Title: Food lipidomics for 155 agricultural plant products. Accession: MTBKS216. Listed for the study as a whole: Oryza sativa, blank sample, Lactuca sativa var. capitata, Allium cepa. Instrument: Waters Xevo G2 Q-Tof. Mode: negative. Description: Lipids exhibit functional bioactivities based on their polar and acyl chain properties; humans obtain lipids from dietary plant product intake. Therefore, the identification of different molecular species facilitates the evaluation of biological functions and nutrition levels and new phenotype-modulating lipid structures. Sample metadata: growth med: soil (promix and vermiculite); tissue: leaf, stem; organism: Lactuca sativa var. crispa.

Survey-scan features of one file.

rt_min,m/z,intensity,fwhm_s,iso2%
13.16,669.459,3.3e2,2,-
13.17,221.845,2.9e2,2,-
13.17,137.010,2.4e2,2,-
13.17,144.885,2.2e2,1,-
13.17,671.473,4.6e2,3,-
13.17,160.843,3.2e2,2,-
13.19,189.859,1.7e2,3,-
13.21,695.455,4.5e2,2,-
13.21,160.846,2.5e2,2,-
13.21,182.923,6.3e2,4,-
13.21,134.863,6.2e2,4,-
13.21,162.841,3.2e2,2,-
13.21,205.934,1.8e2,2,-
13.22,174.957,3.8e2,2,-
13.23,136.863,4.1e2,1,-
13.24,322.716,3.6e2,3,-
13.24,695.459,5.8e2,2,-
13.24,256.958,1.8e2,3,-
13.25,144.879,2.4e2,1,-
13.25,137.009,1.6e2,3,-
13.26,160.839,1.8e2,3,-
13.26,219.841,4.2e2,2,-
13.26,130.040,1.7e2,3,-
13.27,695.470,2.7e2,2,-
13.27,228.983,2.4e2,2,-
13.27,221.842,1.9e2,2,-
13.27,168.906,1.8e2,2,-
13.28,671.463,4.0e2,5,-
13.29,695.465,4.2e2,3,-
13.29,160.845,2.8e2,3,-
13.30,109.044,3.6e2,1,-
13.30,174.951,1.6e2,1,-
13.31,142.878,1.7e2,2,-
13.32,669.457,2.1e2,4,-
13.32,219.847,3.2e2,3,-
13.33,124.047,1.9e2,2,-
13.34,234.763,3.0e2,2,-
13.34,221.844,1.8e2,2,-
13.34,320.715,1.7e2,2,-
13.34,672.464,1.9e2,2,-
13.35,322.712,3.8e2,1,-
13.35,162.840,1.7e2,2,-
13.36,693.457,3.0e2,3,-
13.36,184.919,2.8e2,2,-
13.36,106.043,2.3e2,2,-
13.37,695.444,3.2e2,3,-
13.37,109.042,5.1e2,3,-
13.37,174.956,2.8e2,2,-
13.38,210.950,4.4e2,8,-
13.38,276.736,2.4e2,2,-
13.38,176.840,6.6e2,2,-
13.38,168.902,1.8e2,3,-
13.39,160.844,2.6e2,2,-
13.39,232.769,2.2e2,3,-
13.39,299.002,1.8e2,2,-
13.40,669.452,1.6e2,2,-
13.42,160.841,2.2e2,3,-
13.43,168.901,1.8e2,1,-
13.43,132.868,6.9e2,9,-
13.44,137.009,2.5e2,3,-
13.44,136.862,4.5e2,6,-
13.44,232.763,4.2e2,2,-
13.44,695.471,3.3e2,3,-
13.44,205.936,2.4e2,2,-
13.45,166.911,2.6e2,4,-
13.46,234.767,2.4e2,1,-
13.46,341.054,2.2e2,2,-
13.46,206.971,3.2e2,4,-
13.46,106.040,2.9e2,3,-
13.47,230.766,3.6e2,1,-
13.48,693.457,3.4e2,1,-
13.48,232.767,5.9e2,2,-
13.48,320.719,2.2e2,2,-
13.48,180.840,5.0e2,14,-
13.49,162.840,1.9e2,3,-
13.51,320.713,1.7e2,2,-
13.51,695.475,2.1e2,2,-
13.52,136.865,3.5e2,3,-
13.52,228.979,2.2e2,2,-
13.52,322.710,1.8e2,3,-
13.53,693.452,2.5e2,2,-
13.53,234.758,2.0e2,1,-
13.53,276.743,3.0e2,2,-
13.55,232.761,2.9e2,3,-
13.55,203.943,2.9e2,1,-
13.56,178.974,1.9e2,3,-
13.56,144.881,2.3e2,3,-
13.57,162.835,1.6e2,2,-
13.57,210.948,4.6e2,4,-
13.58,182.955,2.0e2,1,-
13.59,176.845,5.6e2,7,-
13.59,232.766,4.0e2,1,-
13.59,234.763,4.7e2,1,-
13.59,160.842,2.8e2,4,-
13.59,137.006,2.8e2,2,-
13.60,178.980,3.4e2,3,-
13.60,313.052,1.6e2,2,-
13.60,168.908,2.0e2,3,-
13.61,276.740,3.2e2,2,-
13.61,206.980,2.4e2,1,-
13.61,671.465,1.8e2,2,-
13.61,695.473,2.0e2,3,-
13.62,230.769,4.5e2,1,-
13.62,278.740,2.1e2,1,-
13.62,219.852,1.6e2,1,-
13.63,180.835,3.2e2,3,-
13.63,234.766,2.6e2,2,-
13.63,320.715,1.7e2,2,-
13.63,123.057,1.6e2,2,-
13.63,320.721,2.1e2,4,-
13.63,142.884,2.0e2,3,-
13.63,280.733,2.2e2,4,-
13.64,210.952,3.5e2,1,-
13.66,174.957,1.8e2,2,-
13.66,256.956,2.3e2,1,-
13.66,160.843,2.1e2,3,-
13.66,252.999,2.6e2,2,-
13.67,232.766,4.2e2,3,-
13.67,144.884,1.6e2,1,-
13.67,230.766,2.5e2,2,-
13.68,219.847,2.1e2,4,-
13.69,180.841,4.9e2,4,-
13.69,693.455,2.8e2,3,-
13.69,695.461,2.0e2,1,-
13.69,110.042,2.0e2,2,-
13.71,671.462,2.0e2,4,-
13.71,174.959,2.1e2,4,-
13.72,341.055,2.1e2,2,-
13.72,166.910,2.9e2,3,-
13.72,695.473,2.3e2,2,-
13.73,232.762,3.7e2,4,-
13.73,137.008,3.0e2,6,-
13.73,693.454,1.9e2,3,-
13.73,146.964,1.6e2,2,-
13.74,206.969,2.8e2,2,-
13.74,184.923,2.1e2,1,-
13.75,132.871,4.9e2,3,-
13.75,180.841,3.8e2,2,-
13.75,322.721,2.7e2,3,-
13.76,144.880,2.2e2,1,-
13.77,278.738,1.9e2,5,-
13.77,134.862,6.2e2,3,-
13.77,136.862,3.6e2,1,-
13.78,144.876,2.1e2,1,-
13.79,234.762,2.3e2,3,-
13.79,162.841,2.0e2,1,-
13.79,130.041,2.0e2,2,-
13.79,182.954,1.7e2,3,-
13.79,174.954,1.7e2,2,-
13.80,180.840,5.5e2,4,-
13.80,210.950,3.8e2,3,-
13.80,219.838,2.0e2,2,-
13.80,256.955,3.5e2,2,-
13.82,671.468,5.9e2,1,-
13.82,166.906,2.4e2,3,-
13.82,106.042,1.9e2,4,-
13.82,107.024,2.0e2,2,-
13.82,162.837,2.0e2,3,-
13.82,160.837,1.6e2,1,-
13.84,197.808,3.6e2,2,-
13.84,137.013,1.9e2,3,-
13.84,341.051,2.4e2,3,-
13.84,142.881,2.2e2,1,-
13.85,102.949,3.0e2,2,-
13.85,178.979,2.2e2,3,-
13.85,206.971,1.7e2,3,-
13.85,203.940,1.7e2,3,-
13.86,106.038,1.8e2,1,-
13.87,162.842,2.1e2,3,-
13.88,120.056,2.1e2,2,-
13.88,176.841,5.6e2,2,-
13.88,184.949,2.3e2,2,-
13.89,132.868,7.0e2,1,-
13.89,123.057,1.9e2,1,-
13.89,322.720,3.3e2,2,-
13.89,234.759,3.6e2,1,-
13.90,276.744,2.2e2,2,-
13.90,187.864,2.8e2,4,-
13.91,109.040,5.8e2,3,-
13.91,228.977,2.8e2,2,-
13.91,136.862,2.5e2,2,-
13.91,142.883,2.1e2,1,-
13.92,180.840,4.2e2,9,-
13.92,178.976,3.5e2,2,-
13.92,210.949,5.1e2,8,-
13.92,219.842,3.3e2,1,-
13.92,137.009,2.9e2,1,-
13.93,696.462,1.7e2,2,-
13.94,182.919,3.9e2,2,-
13.94,144.883,2.8e2,6,-
13.95,278.744,1.6e2,2,-
13.95,182.924,5.4e2,2,-
13.96,109.042,2.9e2,2,-
13.96,180.918,5.5e2,2,-
13.96,695.474,2.5e2,1,-
13.97,189.856,2.1e2,1,-
13.97,162.837,2.0e2,1,-
13.98,693.448,2.1e2,2,-
13.98,197.810,1.9e2,1,-
13.98,341.046,3.1e2,2,-
13.99,160.846,1.9e2,1,-
13.99,182.922,7.1e2,3,-
13.99,210.953,4.5e2,2,-
13.99,136.859,2.6e2,3,-
13.99,228.982,1.9e2,3,-
13.99,106.040,2.1e2,4,-
13.99,144.879,2.0e2,4,-
14.00,176.844,7.1e2,22,-
14.00,132.859,3.9e2,1,-
14.00,671.455,1.8e2,2,-
14.00,137.011,2.8e2,4,-
14.01,221.844,3.1e2,4,-
14.01,166.910,2.0e2,1,-
14.02,320.717,3.6e2,1,-
14.02,142.881,1.6e2,4,-
14.02,197.810,4.0e2,1,-
14.02,341.050,2.8e2,2,-
14.02,278.740,2.2e2,3,-
14.03,134.866,7.2e2,7,-
14.03,162.840,5.4e2,2,-
14.03,256.953,2.2e2,1,-
14.04,322.719,4.9e2,1,-
14.04,232.761,2.4e2,1,-
14.04,180.923,6.7e2,5,-
14.04,178.973,1.6e2,2,-
14.05,184.953,1.7e2,5,-
14.05,324.708,1.6e2,2,-
14.05,195.810,2.0e2,2,-
14.06,144.876,2.8e2,2,-
14.06,123.055,1.7e2,4,-
14.07,160.842,3.8e2,1,-
14.07,232.766,2.2e2,2,-
14.07,693.446,2.2e2,3,-
14.09,671.466,3.0e2,2,-
14.09,162.837,2.3e2,2,-
14.10,219.846,4.5e2,3,-
14.10,132.862,2.9e2,2,-
14.11,276.739,2.5e2,4,-
14.12,182.920,4.7e2,4,-
14.12,194.082,2.4e2,1,-
14.12,210.952,3.8e2,4,-
14.13,142.880,3.3e2,1,-
14.13,160.843,2.4e2,1,-
14.14,136.861,3.5e2,3,-
14.14,206.974,2.7e2,3,-
14.14,320.716,2.6e2,3,-
14.14,322.714,2.2e2,2,-
14.14,210.949,5.0e2,9,-
14.14,341.050,2.0e2,1,-
14.16,180.841,5.4e2,2,-
14.16,197.812,2.1e2,2,-
14.16,693.448,2.0e2,6,-
14.17,160.840,2.2e2,3,-
14.18,219.845,2.8e2,3,-
14.18,295.042,1.8e2,1,-
14.19,320.713,2.0e2,3,-
14.19,106.040,1.8e2,2,-
14.20,320.724,2.3e2,1,-
14.21,210.953,4.7e2,4,-
14.21,695.471,3.4e2,1,-
14.21,162.845,3.1e2,1,-
14.22,180.840,6.1e2,2,-
14.22,144.877,2.0e2,1,-
14.23,182.922,6.7e2,6,-
14.23,120.056,3.1e2,1,-
14.23,320.715,3.0e2,3,-
14.23,295.040,2.0e2,2,-
14.23,187.864,2.3e2,2,-
14.23,141.866,2.1e2,1,-
14.24,146.967,2.2e2,2,-
14.24,132.867,6.2e2,6,-
14.24,180.919,5.3e2,4,-
14.24,695.461,2.0e2,2,-
14.24,256.955,1.9e2,2,-
14.25,142.884,1.7e2,2,-
14.26,206.972,4.0e2,4,-
14.26,232.763,2.3e2,7,-
14.26,162.986,2.3e2,1,-
14.26,671.466,1.9e2,1,-
14.26,276.739,2.3e2,3,-
14.26,166.910,3.1e2,3,-
14.26,137.009,1.9e2,5,-
14.27,106.041,2.6e2,4,-
14.27,136.861,4.0e2,1,-
14.27,219.844,3.9e2,3,-
14.27,341.045,2.9e2,2,-
14.28,176.846,5.1e2,2,-
14.28,109.041,6.7e2,3,-
14.28,132.870,3.6e2,2,-
14.28,221.842,2.8e2,2,-
14.29,206.973,5.6e2,2,-
14.29,695.469,2.8e2,2,-
14.29,203.937,1.9e2,1,-
14.31,278.744,4.1e2,2,-
14.31,162.840,3.9e2,1,-
14.31,322.720,2.4e2,1,-
14.31,278.739,2.3e2,5,-
14.32,671.471,2.4e2,3,-
14.33,693.448,2.4e2,2,-
14.34,136.863,1.8e2,4,-
14.34,144.881,1.8e2,1,-
14.34,197.812,1.7e2,1,-
14.35,695.480,2.1e2,4,-
14.36,276.739,2.2e2,4,-
14.36,187.861,2.2e2,1,-
14.37,160.842,3.7e2,2,-
14.37,197.808,2.7e2,2,-
14.37,142.882,1.8e2,3,-
14.38,298.999,2.4e2,1,-
14.38,252.995,2.5e2,2,-
14.38,132.868,5.6e2,3,-
14.38,322.716,2.5e2,1,-
14.39,206.972,2.5e2,5,-
14.39,320.712,2.2e2,2,-
14.39,219.850,3.0e2,4,-
14.40,197.811,3.7e2,1,-
14.40,144.882,2.7e2,3,-
14.40,256.952,2.7e2,1,-
14.40,232.765,2.7e2,5,-
14.41,695.470,3.3e2,4,-
14.41,324.713,2.2e2,2,-
14.42,174.962,2.6e2,1,-
14.43,278.740,2.3e2,2,-
14.44,134.865,5.9e2,7,-
14.44,182.919,4.4e2,2,-
14.44,162.840,2.9e2,4,-
14.44,197.808,2.5e2,2,-
14.45,221.844,2.7e2,2,-
14.45,210.891,1.8e2,3,-
14.46,141.869,2.0e2,3,-
14.46,106.042,1.9e2,2,-
14.46,182.923,2.8e2,1,-
14.47,221.840,2.8e2,2,-
14.47,144.880,2.2e2,1,-
14.48,210.952,3.8e2,3,-
14.48,320.716,2.6e2,2,-
